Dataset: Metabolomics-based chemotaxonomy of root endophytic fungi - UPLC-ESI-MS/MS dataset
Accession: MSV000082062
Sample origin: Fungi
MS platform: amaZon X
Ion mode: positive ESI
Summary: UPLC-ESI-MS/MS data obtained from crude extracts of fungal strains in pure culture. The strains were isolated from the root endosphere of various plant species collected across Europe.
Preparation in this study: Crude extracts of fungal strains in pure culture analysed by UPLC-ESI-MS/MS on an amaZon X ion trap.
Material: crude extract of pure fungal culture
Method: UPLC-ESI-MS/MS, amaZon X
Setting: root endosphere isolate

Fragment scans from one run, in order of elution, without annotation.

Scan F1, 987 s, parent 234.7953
189.052 100
159.042 75
191.079 68
203.007 44
185.029 40
174.991 39
157.044 27
176.112 24
147.042 24
139.018 22
193.025 21
131.058 21
207.076 18
217.019 15
119.074 12
150.984 11
161.032 11
144.042 7
133.072 6
105.056 5
179.124 5
163.092 5
174.065 5
165.082 5
202.120 5
158.121 5
140.969 4
142.054 4
173.080 4
129.101 4
188.085 3
205.071 3
111.092 3
142.974 3
144.989 3
178.869 3

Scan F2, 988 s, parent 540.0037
255.007 100
327.075 26
522.161 19
523.288 18
505.253 15
256.980 12
256.028 12
477.254 11
336.147 9
422.147 9
396.148 7
311.227 7
354.781 6
312.114 6
479.193 6
166.897 6
524.179 5
493.309 5
191.991 5
284.268 5
504.157 5
173.005 5
426.314 4
270.313 4
509.847 4
283.107 4
298.292 4
338.241 4
494.440 4
233.114 4
401.116 4
303.022 4
205.022 4
273.053 4
328.016 4
316.241 3

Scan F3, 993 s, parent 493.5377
381.213 100
382.184 21
269.055 12
383.179 2

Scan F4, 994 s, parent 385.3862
367.277 100
368.262 24
241.125 19
255.152 13
227.118 10
191.131 8
173.014 8
109.015 8
229.126 7
201.072 7
176.999 6
311.248 6
187.056 5
162.995 5
132.981 5
215.137 5
245.143 5
259.081 5
159.050 5
185.066 4
145.112 4
189.081 4
315.216 4
283.115 4
199.067 4
219.122 4
325.231 4
269.192 4
149.028 4
257.239 4
229.956 3
203.145 3
135.090 3
273.113 3
213.181 3
161.112 3

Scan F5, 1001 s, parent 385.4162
367.274 100
368.307 26
241.144 24
255.102 16
227.107 14
324.341 10
311.186 10
173.073 9
247.072 9
270.109 9
273.004 9
242.085 8
215.215 8
187.120 8
303.124 8
145.026 7
366.274 7
171.043 7
354.174 7
123.144 7
283.145 6
177.007 6
208.240 5
259.060 5
285.182 5
137.003 5
217.006 5
272.209 5
133.081 5
109.051 5
135.111 4
312.189 4
184.996 4
325.245 4
189.115 4
270.955 4

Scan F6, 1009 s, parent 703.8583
339.209 100
569.275 97
313.159 83
577.292 38
419.147 31
340.295 28
339.376 25
659.350 25
439.806 23
686.998 20
685.431 20
646.378 18
578.221 16
630.239 16
612.866 16
477.271 15
405.675 14
622.329 14
668.967 13
263.022 13
540.272 12
441.115 12
648.308 12
653.178 12
570.378 12
257.100 12
635.364 11
460.149 11
349.966 10
673.342 10
544.303 10
665.648 9
267.053 9
452.272 9
431.171 9
592.241 9

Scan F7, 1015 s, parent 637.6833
497.381 100
498.338 27
594.333 17
358.034 8
619.338 6
353.035 6
354.106 6
620.233 6
601.324 4
595.486 4
602.406 4
621.333 4
353.231 3
499.422 3
296.121 3
476.281 3
311.238 2
295.164 2

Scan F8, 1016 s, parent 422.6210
336.217 100
337.231 30
350.230 13
134.051 11
351.257 9
148.072 8
338.250 6
162.040 4
296.096 3
195.000 2
322.223 2

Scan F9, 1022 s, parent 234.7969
159.071 100
189.057 100
191.077 67
175.064 64
202.996 53
185.029 47
147.118 40
157.062 37
176.032 34
207.067 31
217.023 23
138.999 23
193.091 22
131.081 17
161.065 14
119.030 14
144.065 11
179.078 10
105.024 9
205.014 8
151.012 8
149.050 8
117.118 6
128.951 6
133.023 6
167.043 6
165.028 5
202.045 4
187.040 4
174.078 4
141.091 4
141.982 4
190.014 3
135.055 3
172.985 3
185.960 3

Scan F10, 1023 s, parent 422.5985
336.200 100
337.211 23
350.217 11
148.075 9
134.083 6
351.207 5
338.179 4
322.177 4
162.150 2
352.243 2
194.992 2

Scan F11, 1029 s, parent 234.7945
189.035 100
191.071 65
159.084 58
203.046 50
175.078 50
185.031 39
157.053 32
147.086 24
207.057 24
131.033 24
176.022 22
193.075 13
139.007 12
217.017 12
105.104 11
141.020 10
151.075 10
161.053 10
179.083 10
119.062 9
149.024 7
164.984 6
204.983 6
135.119 6
174.064 5
144.098 5
187.041 5
202.037 5
160.130 4
133.025 4
142.006 4
167.083 4
201.069 3
176.105 3
117.105 3
107.147 2

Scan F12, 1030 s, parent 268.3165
211.010 100
154.938 75
257.096 42
222.993 34
207.011 26
174.850 23
251.025 21
100.076 20
204.930 20
109.055 16
233.116 14
219.037 11
194.980 11
224.145 11
249.059 10
165.067 10
179.013 10
163.114 9
119.137 9
210.204 9
196.913 9
104.928 8
257.980 8
209.803 7
208.928 7
263.835 6
142.147 6
141.047 6
250.199 6
112.960 6
188.959 6
212.086 6
239.053 5
172.948 5
155.885 5
212.835 4

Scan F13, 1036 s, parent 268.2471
210.965 100
154.958 73
257.004 39
212.023 28
250.965 23
219.053 21
222.996 20
251.123 18
225.070 16
141.027 14
207.115 14
111.121 13
175.007 13
239.084 12
138.987 11
233.028 10
223.928 10
198.093 9
221.050 9
148.978 9
162.934 7
204.975 7
165.044 7
247.084 7
203.928 7
156.084 7
250.092 6
126.903 6
224.195 6
258.073 6
231.209 5
183.014 5
238.022 5
151.991 5
154.116 5
244.865 5

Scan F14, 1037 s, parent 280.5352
196.148 100
180.100 69
125.056 44
194.159 40
263.089 38
262.134 34
261.059 30
121.016 29
109.091 27
110.070 27
137.011 26
163.046 21
195.137 19
121.958 19
167.007 17
235.100 16
151.109 16
219.026 16
239.190 15
258.764 14
165.002 14
234.137 14
149.150 14
181.138 14
236.053 14
217.209 13
135.147 13
148.959 13
105.039 13
255.866 12
150.178 11

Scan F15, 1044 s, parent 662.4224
549.189 100
336.089 82
449.192 35
218.101 19
337.109 16
550.182 15
551.231 11
354.123 10
450.186 8
607.312 7
495.208 5
377.192 3
550.314 3
338.111 3
355.154 3
196.014 2

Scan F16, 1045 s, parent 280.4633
112.100 100
107.072 83
140.114 82
196.155 73
133.126 60
180.019 55
168.165 48
260.064 44
108.962 38
147.029 34
245.209 30
148.990 30
220.146 30
251.115 29
183.038 29
139.098 29
152.088 28
152.959 27
154.021 27
252.178 27
235.054 26
138.141 26
119.116 25
216.991 24
189.056 24
181.923 23
191.959 23
261.057 22
175.204 22
268.803 21
122.034 21
127.978 21
262.213 21
121.128 21
105.113 20
134.980 20

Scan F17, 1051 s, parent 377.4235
293.152 100
251.103 31
253.108 21
307.173 20
294.141 19
283.183 18
297.157 15
183.064 14
279.108 10
269.172 9
223.166 9
252.115 9
227.097 9
157.044 8
185.114 7
335.170 7
213.062 6
225.129 6
197.096 6
211.141 6
311.136 5
155.008 5
308.143 5
265.161 4
254.097 4
321.166 4
209.069 4
199.079 4
295.162 4
239.092 3
143.137 3
305.194 3
195.005 3
210.040 3
281.197 3
309.169 2

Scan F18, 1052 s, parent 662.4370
336.098 100
549.193 100
449.169 42
337.116 20
218.066 17
551.310 15
607.288 13
550.180 13
354.134 10
450.153 8
236.014 6
489.310 4
467.235 4
355.050 4
543.199 3
608.277 3
450.308 2
561.159 2
552.319 2
495.042 2
481.263 2
391.178 2
591.199 2

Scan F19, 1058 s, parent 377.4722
293.128 100
251.073 36
253.134 30
294.138 24
252.133 17
297.205 15
307.116 14
269.132 14
283.182 13
183.079 11
335.189 10
227.152 10
197.119 8
209.017 7
211.059 6
237.123 6
155.074 6
184.964 6
307.263 6
213.145 6
265.097 5
185.124 5
308.734 4
159.107 4
279.107 4
239.121 4
291.062 4
311.025 4
308.154 4
157.010 4
194.965 3
181.199 3
359.141 3
225.144 3
297.994 3
195.145 3

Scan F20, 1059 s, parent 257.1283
158.054 100
213.001 56
219.988 54
138.977 51
150.199 45
243.732 43
201.866 40
239.116 39
235.019 38
232.930 38
155.989 36
198.022 35
122.990 35
100.044 27
144.111 25
187.179 24
237.071 23
240.053 23

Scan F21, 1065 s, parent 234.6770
159.052 100
189.049 90
191.070 61
175.012 59
185.030 54
203.015 53
157.050 47
176.093 29
147.006 27
207.099 23
217.074 22
193.026 21
131.055 20
139.003 17
151.065 14
205.083 13
161.088 12
179.062 12
133.042 10
117.057 10
202.064 8
190.013 8
142.068 7
165.024 7
119.069 6
149.003 6
152.023 6
144.005 6
167.035 5
187.026 5
105.104 4
134.991 4
160.039 4
174.044 4
113.037 4
128.932 4

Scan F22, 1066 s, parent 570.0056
235.064 100
291.096 77
337.224 15
236.010 12
342.071 12
371.187 9
292.100 9
335.243 9
357.071 9
226.990 5
553.480 4
343.068 4
228.067 4
552.487 3
358.118 3
441.678 3
336.285 3
340.055 3
523.381 3
246.990 3
500.991 2
495.392 2
533.331 2
532.218 2
302.091 2
359.119 2

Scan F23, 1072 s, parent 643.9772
337.208 100
335.145 83
615.420 19
597.426 15
336.192 13
513.751 13
338.204 12
512.234 12
513.214 11
339.026 7
333.139 6
225.041 5
382.157 5
616.278 5
216.986 5
598.417 4
523.357 4
263.239 4
280.964 4
589.207 4
505.178 3
339.175 3
245.085 3
363.118 3
411.144 3
361.063 3
383.188 3
278.953 3
334.152 3
279.956 3
381.156 3
511.241 2
573.163 2
479.129 2
515.180 2
512.746 2

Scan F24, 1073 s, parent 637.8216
357.142 100
301.165 53
359.192 41
337.238 28
358.232 28
569.260 23
502.658 16
303.214 15
571.317 14
605.558 14
335.234 12
336.949 11
360.136 10
600.553 9
338.156 9
543.459 9
402.334 8
356.116 8
353.165 8
367.178 8
302.199 8
355.289 8
341.222 7
313.276 7
334.959 7
430.493 7
523.105 7
509.014 7
507.272 6
618.371 6
570.233 6
626.210 6
575.304 6
562.085 6
459.335 6
594.272 5

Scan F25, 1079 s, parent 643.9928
337.176 100
335.181 83
338.227 32
336.140 27
512.229 13
615.420 12
597.330 11
513.215 11
333.083 10
616.364 9
512.736 7
341.095 6
600.898 6
411.126 5
339.025 5
245.090 5
226.982 5
575.244 4
362.148 4
545.267 4
409.123 4
514.341 3
633.117 3
617.148 3
491.314 3
289.070 3
261.081 3
598.195 3
523.338 3
389.099 3
598.440 3
229.976 3
475.272 3
599.327 3
610.435 3
263.211 3

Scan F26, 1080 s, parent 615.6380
597.373 100
598.319 26
523.385 26
541.382 13
369.259 9
503.282 9
506.422 9
505.297 9
337.155 8
599.436 7
524.501 7
333.233 7
335.192 7
487.321 6
545.336 6
339.210 6
571.317 6
361.134 6
445.240 6
435.268 6
387.323 6
598.553 5
379.180 5
311.079 5
489.362 5
594.652 5
371.238 5
461.240 5
397.245 5
447.419 5
557.344 5
491.231 5
569.194 5
524.244 5
475.292 5
477.328 5

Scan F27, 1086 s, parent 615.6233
597.398 100
598.424 35
523.364 20
524.425 12
489.303 11
505.326 11
541.488 11
531.286 8
491.224 8
339.282 8
335.241 8
403.295 8
545.253 7
517.301 7
475.301 7
478.347 7
596.325 7
585.289 6
368.313 6
459.373 6
433.202 6
559.425 6
595.353 6
317.177 5
504.292 5
445.289 5
599.423 5
503.320 5
333.150 5
417.291 5
593.909 5
513.319 5
579.404 5
441.281 4
337.138 4
407.366 4

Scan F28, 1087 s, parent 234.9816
189.085 100
159.076 99
191.094 86
175.043 53
203.016 48
157.046 43
185.053 37
147.070 31
207.053 28
176.061 25
193.018 23
131.057 22
139.000 16
217.043 15
205.088 13
161.097 12
119.059 10
151.027 10
179.063 10
144.079 9
187.058 9
117.093 8
141.049 7
202.018 7
142.055 7
165.034 6
105.061 6
149.025 5
160.062 5
219.010 5
129.025 4
216.074 4
174.069 3
133.153 3
173.008 3
206.035 3

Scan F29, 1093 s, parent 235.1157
159.065 100
175.043 85
189.054 72
191.070 63
203.027 57
185.022 48
157.070 38
176.068 30
147.064 30
207.088 24
131.056 23
193.039 22
217.027 21
161.028 17
179.093 16
151.077 16
139.023 13
202.027 12
117.036 11
119.077 10
144.045 8
141.011 8
205.041 8
105.044 8
149.071 7
216.031 7
135.059 7
158.086 5
205.990 5
133.169 5
107.063 4
121.053 4
139.982 4
142.025 4
165.141 4
190.085 4

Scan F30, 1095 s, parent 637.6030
618.277 100
359.136 87
619.529 52
616.672 51
301.104 47
623.047 40
626.375 40
357.110 39
620.158 39
635.541 35
375.152 32
337.201 31
242.834 29
597.424 29
594.826 28
597.005 27
497.116 24
626.776 24
334.961 24
605.462 23
616.156 23
404.172 23
595.538 23
631.834 23
620.992 22
490.211 22
627.516 21
555.528 20
339.303 19
627.062 19
591.035 18
355.188 18
625.897 18
340.866 18
615.296 18
554.533 17

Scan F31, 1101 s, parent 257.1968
233.781 100
231.809 66
216.875 35
237.127 33
239.874 23
234.786 23
241.737 22
242.871 21
198.084 21
100.025 20
236.899 18
215.866 16
238.806 16
254.839 16

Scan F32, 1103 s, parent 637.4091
617.303 100
359.166 80
301.064 71
620.065 65
620.367 53
618.152 52
599.728 49
619.390 49
337.195 47
336.194 45
615.843 42
618.878 41
629.731 39
335.130 37
582.849 37
565.491 37
592.157 36
596.688 36
556.304 36
617.486 36
603.333 35
443.073 35
242.049 34
328.063 34
618.478 34
523.519 33
623.225 33
304.031 31
597.544 31
621.308 31
538.326 30
264.266 30
615.002 29
587.003 29
340.022 29
606.161 29

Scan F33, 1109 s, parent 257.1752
233.802 100
231.823 97
232.832 89
241.762 85
239.742 76
238.069 51
211.811 44
239.096 41
249.742 40
241.981 36
186.022 35
234.908 34
236.913 32
242.753 28

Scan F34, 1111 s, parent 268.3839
251.035 100
211.081 78
257.038 73
249.064 65
208.998 47
154.821 42
233.151 39
111.012 33
185.974 31
164.988 31
253.843 31
206.891 29
238.881 26
221.022 23
245.806 23
231.022 22
173.015 22
258.108 20
250.028 19
154.115 19
195.034 19
207.049 18
200.872 17
229.023 17

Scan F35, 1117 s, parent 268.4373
209.033 100
257.034 92
251.097 88
207.003 78
266.903 47
222.928 44
249.207 44
225.017 41
258.097 39
210.937 28
232.998 27
153.057 26
185.027 25
257.141 22
157.022 22
176.949 21
242.272 21
135.069 20
141.071 20
225.948 18
188.959 17
208.099 16

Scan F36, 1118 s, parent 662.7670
551.245 100
549.230 94
607.264 81
336.098 52
495.194 47
449.189 33
550.267 24
552.207 23
496.199 19
608.263 17
337.107 13
647.332 12
218.073 8
648.270 7
354.127 7
543.263 6
639.547 5
640.740 5
617.264 5
219.082 5
602.931 4
638.203 4
570.734 4
450.167 4
594.460 4
552.852 4
654.160 4
649.267 3
361.993 3
615.366 3
614.160 3
547.334 3
338.062 3
551.740 3
477.145 3
614.762 3

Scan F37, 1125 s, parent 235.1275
159.065 100
191.048 81
189.074 80
203.000 79
175.053 78
157.023 77
185.034 56
147.031 42
176.056 32
207.092 28
131.054 25
139.035 23
217.024 21
151.059 19
193.159 17
161.032 15
133.056 15
205.080 12
119.137 12
117.110 12
179.027 11
164.983 10
149.027 10
218.934 10
141.019 9
158.074 7
172.963 7
104.996 5
135.066 5
167.065 5
201.803 5
202.043 5
153.010 5
163.097 5
144.962 4
144.054 4

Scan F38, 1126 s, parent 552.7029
361.828 100
523.428 22
492.012 20
492.899 20
493.778 16
491.083 15
491.466 15
494.198 14
492.414 13
455.233 13
490.714 12
453.203 11
495.509 10
522.760 9
489.974 9
534.271 9
491.683 9
318.064 9
524.383 9
493.988 8
550.700 8
505.522 8
489.455 8
359.743 8
475.885 8
493.250 8
532.994 8
497.298 8
523.599 7
523.996 7
515.086 6
504.689 6
532.421 6
507.602 6
522.377 6
542.639 6

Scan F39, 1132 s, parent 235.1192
159.041 100
189.067 94
191.071 73
175.031 68
203.022 61
157.049 55
185.027 41
207.047 34
193.030 25
147.108 25
176.066 25
131.009 23
217.039 14
179.105 12
151.040 11
144.050 10
117.085 10
133.118 9
139.078 9
202.051 8
173.974 8
205.042 8
119.069 8
142.103 8
165.044 8
105.047 7
149.045 6
189.958 6
192.135 5
172.971 5
219.024 5
129.062 5
177.135 5
123.058 5
135.021 5
206.000 5

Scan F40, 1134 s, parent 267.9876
257.155 100
246.957 73
248.955 53
207.128 50
139.055 38
167.157 36
251.039 35
258.119 34
225.242 34
231.147 31
211.065 31
180.957 31
233.109 30
265.969 27
119.022 26
250.198 23
238.012 22
239.172 21
225.007 21
202.991 21
112.065 19
